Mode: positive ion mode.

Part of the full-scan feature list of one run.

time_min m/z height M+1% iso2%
2.95 115.965 1.2e1 - -
2.99 128.949 4.3e1 - -
3.02 117.936 9.1e0 - -
3.05 128.952 5.1e1 - -
3.07 198.002 1.0e1 - -
3.11 102.091 2.6e1 - -
3.11 158.005 1.2e1 - -
3.12 229.157 3.8e1 - -
3.12 117.933 1.0e1 - -
3.12 116.068 6.1e0 - -
3.13 142.964 8.2e0 - -
3.14 449.195 4.0e1 - -
3.14 111.020 2.8e1 - -
3.15 294.158 7.1e0 - -
3.15 130.967 4.9e1 - -
3.17 145.931 1.5e1 - -
3.18 156.968 9.9e0 - -
3.19 186.956 2.9e1 - -
3.19 201.003 1.5e1 - -
3.20 146.060 1.9e1 - -
3.20 126.959 7.1e0 - -
3.20 209.090 2.5e1 - -
3.20 155.002 2.3e1 - -
3.21 190.081 1.0e1 - -
3.22 483.047 4.9e1 - -
3.22 307.172 2.8e1 - -
3.22 353.085 2.7e1 - -
3.22 111.969 7.1e0 - -
3.23 112.954 6.1e0 - -
3.24 100.507 1.1e1 - -
3.24 117.936 7.7e0 - -
3.26 159.959 8.6e0 - -
3.27 561.234 4.3e1 - -
3.27 265.143 9.1e0 - -
3.28 126.954 7.1e0 - -
3.29 111.985 1.1e1 - -
3.29 117.932 7.1e0 - -
3.30 201.008 1.2e1 - -
3.30 110.017 9.1e0 - -
3.31 114.972 1.2e1 - -
3.31 139.028 8.1e0 - -
3.32 114.969 8.9e0 - -
3.34 115.966 1.4e1 - -
3.36 130.969 4.5e1 - -
3.37 111.021 2.8e1 - -
3.37 112.014 1.3e1 - -
3.37 169.981 9.1e0 - -
3.37 145.088 7.2e0 - -
3.37 114.977 7.1e0 - -
3.39 155.001 2.1e1 - -
3.42 111.982 1.6e1 - -
3.42 147.044 5.0e1 - -
3.42 201.012 9.1e0 - -
3.46 154.997 2.6e1 - -
3.47 114.973 1.3e1 - -
3.48 145.935 1.5e1 - -
3.48 126.961 7.1e0 - -
3.49 185.985 1.2e1 - -
3.50 287.056 9.1e0 - -
3.52 612.158 1.1e1 - -
3.53 114.967 1.5e1 - -
3.53 100.508 1.4e1 - -
3.53 185.981 1.0e1 - -
3.56 130.965 5.1e1 - -
3.56 100.505 8.1e0 - -
3.57 112.014 1.7e1 - -
3.57 169.970 8.4e0 - -
3.58 158.004 1.4e1 - -
3.59 111.975 8.1e0 - -
3.60 607.598 4.3e1 - -
3.60 111.985 1.6e1 - -
3.60 597.136 1.1e1 - -
3.61 1214.174 3.3e1 - -
3.61 579.139 3.1e1 - -
3.61 634.551 1.9e1 - -
3.61 564.121 1.9e1 - -
3.61 544.023 1.1e1 - -
3.61 683.076 1.0e1 - -
3.61 675.111 9.1e0 - -
3.63 130.160 1.9e1 - -
3.63 111.522 7.1e0 - -
3.63 139.021 7.1e0 - -
3.64 171.988 1.0e1 - -
3.64 288.024 7.1e0 - -
3.65 110.019 1.4e1 - -
3.66 169.981 1.1e1 - -
3.67 128.953 3.6e1 - -
3.67 467.113 3.4e1 - -
3.68 111.021 3.5e1 - -
3.69 147.044 2.7e1 - -
3.69 236.944 7.1e0 - -
3.70 773.198 1.5e1 - -
3.70 450.104 9.1e0 - -
3.71 112.017 1.9e1 - -
3.71 140.990 8.1e0 - -
3.74 130.966 4.8e1 - -
3.75 111.981 2.0e1 - -
3.75 143.956 7.6e0 - -
3.75 111.018 3.2e1 - -
3.75 667.835 1.6e1 - -
3.75 169.974 1.0e1 - -
3.77 245.187 2.0e1 - -
3.78 140.963 7.1e0 - -
3.80 680.056 4.8e1 - -
3.81 603.136 3.2e1 - -
3.81 681.070 2.7e1 - -
3.81 924.626 1.3e1 - -
3.82 177.055 1.4e1 - -
3.83 102.091 3.1e1 - -
3.83 186.955 2.9e1 - -
3.84 145.932 1.2e1 - -
3.85 130.006 8.1e0 - -
3.86 603.120 3.7e1 - -
3.86 579.123 3.6e1 - -
3.86 1162.297 2.7e1 - -
3.86 596.168 1.3e1 - -
3.86 1214.193 2.2e1 - -
3.86 110.016 1.1e1 - -
3.86 581.745 8.1e0 - -
3.86 909.638 8.1e0 - -
3.87 1146.301 2.4e1 - -
3.87 111.985 1.1e1 - -
3.89 587.136 3.3e1 - -
3.89 1183.225 1.8e1 - -
3.89 100.509 7.1e0 - -
3.91 171.998 1.0e1 - -
3.92 209.153 3.8e1 - -
3.93 545.037 3.7e1 - -
3.94 544.040 1.3e1 - -
3.95 117.968 7.1e0 - -
3.96 145.931 1.0e1 - -
3.97 757.227 2.7e1 - -
3.97 114.969 8.9e0 - -
3.98 158.002 1.4e1 - -
3.98 159.962 8.2e0 - -
3.99 112.961 9.1e0 - -
4.00 355.079 1.0e1 - -
4.01 442.133 2.0e1 - -
4.01 207.135 1.7e1 - -
4.01 201.010 1.2e1 - -
4.02 191.144 3.0e1 - -
4.02 112.014 1.7e1 - -
4.03 653.305 5.1e1 - -
4.03 130.967 4.8e1 - -
4.03 227.156 1.2e1 - -
4.03 117.955 6.1e0 - -
4.03 115.967 1.3e1 - -
4.05 158.005 1.3e1 - -
4.05 159.965 8.6e0 - -
4.06 547.136 4.7e1 - -
4.06 568.172 4.5e1 - -
4.06 111.985 1.3e1 - -
4.06 434.153 8.1e0 - -
4.07 956.122 2.8e1 - -
4.08 503.181 1.8e1 - -
4.09 293.067 3.1e1 - -
4.12 151.037 4.5e1 - -
4.12 448.099 4.4e1 - -
4.12 186.954 2.6e1 - -
4.12 155.003 2.5e1 - -
4.12 447.089 2.2e1 - -
4.12 169.978 1.2e1 - -
4.13 431.086 2.2e1 - -
4.13 169.046 1.6e1 - -
4.13 128.953 4.2e1 - -
4.16 1182.202 4.8e1 - -
4.16 587.134 4.7e1 - -
4.16 330.549 3.7e1 - -
4.16 664.063 3.3e1 - -
4.16 310.036 2.5e1 - -
4.16 659.081 1.9e1 - -
4.16 201.006 1.2e1 - -
4.16 141.054 1.1e1 - -
4.19 186.958 3.1e1 - -
4.19 159.097 3.5e1 - -
4.19 406.058 1.0e1 - -
4.20 181.050 2.9e1 - -
4.20 158.002 1.6e1 - -
4.22 155.000 3.4e1 - -
4.22 115.964 1.6e1 - -
4.22 111.520 7.1e0 - -
4.23 128.951 5.1e1 - -
4.23 102.091 3.1e1 - -
4.23 112.016 1.6e1 - -
4.23 117.959 7.1e0 - -
4.23 130.016 6.1e0 - -
4.24 100.508 1.2e1 - -
4.26 237.188 3.2e1 - -
4.27 529.036 3.2e1 - -
4.27 600.317 1.1e1 - -
4.27 142.961 7.3e0 - -
4.28 651.085 5.2e1 - -
4.28 648.585 2.8e1 - -
4.29 325.040 2.2e1 - -
4.30 650.073 4.1e1 - -
4.31 577.152 9.1e0 - -
4.32 186.961 3.8e1 - -
4.32 100.508 9.1e0 - -
4.33 110.013 9.1e0 - -
4.33 171.994 7.1e0 - -
